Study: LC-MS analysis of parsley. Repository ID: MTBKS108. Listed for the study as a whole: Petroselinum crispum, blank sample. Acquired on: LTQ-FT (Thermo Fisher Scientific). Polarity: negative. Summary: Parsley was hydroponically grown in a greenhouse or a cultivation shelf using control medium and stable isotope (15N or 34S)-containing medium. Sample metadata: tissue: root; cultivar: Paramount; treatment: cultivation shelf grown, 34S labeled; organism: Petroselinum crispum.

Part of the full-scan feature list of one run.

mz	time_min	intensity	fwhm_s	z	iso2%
583.203	50.23	1.6e4	16	1	-
579.302	50.27	7.2e4	12	1	-
509.224	50.30	3.3e4	16	1	-
771.214	50.30	3.0e4	14	1	-
597.183	50.30	2.9e4	31	-	-
641.245	50.30	1.6e4	12	1	-
585.182	50.34	1.6e4	14	-	-
787.209	50.34	1.4e4	20	1	-
769.182	50.37	2.8e4	16	1	-
511.182	50.37	2.1e4	14	-	-
541.156	50.37	1.6e4	29	-	-
459.187	50.40	1.7e4	16	1	-
563.141	50.43	2.9e4	166	-	-
661.271	50.43	2.5e4	16	1	-
584.245	50.43	2.3e4	12	1	-
469.229	50.43	1.5e4	14	-	-
907.304	50.47	1.8e4	32	-	-
801.261	50.47	1.4e4	20	1	-
453.087	50.53	7.2e4	20	1	-
909.321	50.53	1.5e4	16	1	-
725.172	50.53	1.4e4	28	1	-
505.193	50.53	1.3e4	12	-	-
1011.335	50.57	2.8e4	12	1	18
867.309	50.57	2.1e4	16	1	-
1041.289	50.60	1.7e4	12	1	-
953.330	50.60	1.7e4	16	1	-
453.066	50.64	5.0e4	24	1	-
873.299	50.64	3.3e4	18	-	-
435.224	50.64	1.5e4	14	-	-
605.188	50.67	2.4e4	20	1	-
712.304	50.67	1.7e4	12	-	-
991.403	50.67	1.4e4	10	-	-
921.283	50.67	1.2e4	20	1	-
951.241	50.71	2.3e4	12	1	-
704.203	50.71	1.6e4	10	2	-
879.272	50.71	1.4e4	22	1	-
799.174	50.74	5.0e4	18	1	-
621.182	50.74	5.0e4	16	1	-
533.143	50.74	3.3e4	16	1	32
1045.285	50.74	1.9e4	12	1	29
495.151	50.74	1.8e4	14	1	-
1147.319	50.74	1.4e4	14	1	-
991.309	50.74	1.3e4	12	1	-
1041.348	50.77	4.1e4	10	1	18
553.250	50.77	2.8e4	14	1	-
631.189	50.77	2.5e4	14	1	-
626.210	50.77	2.0e4	14	1	-
1047.337	50.77	1.9e4	12	1	-
614.194	50.77	1.6e4	14	-	-
1155.417	50.77	1.6e4	10	1	-
793.256	50.77	1.5e4	14	1	-
690.968	50.77	1.5e4	23	-	-
595.167	50.80	2.4e4	16	1	-
577.214	50.80	1.3e4	23	-	-
1219.390	50.84	1.5e4	12	1	-
181.072	50.84	1.4e4	25	-	-
777.252	50.84	1.3e4	27	-	-
639.230	50.87	6.5e4	17	1	-
705.195	50.91	2.5e4	15	1	-
803.241	50.91	2.2e4	36	-	-
815.149	50.91	2.1e4	15	1	-
669.199	50.91	1.9e4	33	1	-
732.215	50.94	4.6e4	31	1	-
675.267	50.94	3.6e4	13	1	-
798.262	50.94	3.0e4	36	1	-
639.208	50.94	2.8e4	15	1	-
873.318	50.98	7.4e4	15	1	-
1217.339	50.98	2.4e4	27	1	24
571.167	50.98	2.2e4	17	-	-
775.173	50.98	1.8e4	19	1	-
694.292	51.02	1.9e4	15	-	-
703.319	51.02	1.9e4	15	1	-
491.213	51.02	1.5e4	13	-	-
954.304	51.02	1.3e4	38	1	-
547.110	51.05	6.9e4	17	1	-
503.120	51.05	1.6e4	17	1	-
593.152	51.09	4.7e4	13	1	-
1020.351	51.09	1.9e4	29	1	-
690.956	51.09	1.5e4	25	-	-
614.189	51.09	1.4e4	44	-	-
547.146	51.09	1.2e4	15	-	-
777.189	51.15	7.2e4	19	1	12
981.305	51.15	2.1e4	19	1	-
1187.327	51.19	3.7e4	14	1	23
441.140	51.19	2.9e4	21	1	-
883.289	51.19	2.6e4	12	1	-
614.204	51.19	2.0e4	8	-	-
504.136	51.19	1.8e4	19	-	-
690.970	51.19	1.6e4	14	-	-
552.777	51.19	1.4e4	17	-	-
715.188	51.19	1.4e4	19	1	-
443.156	51.22	5.9e4	19	1	-
457.135	51.22	5.7e4	19	1	-
1133.542	51.22	3.8e4	12	1	22
397.150	51.22	3.2e4	21	1	-
1349.455	51.22	2.9e4	16	1	34
681.297	51.22	1.9e4	14	1	-
1333.460	51.22	1.9e4	19	1	-
915.279	51.26	6.5e4	13	1	17
599.199	51.26	5.1e4	23	1	-
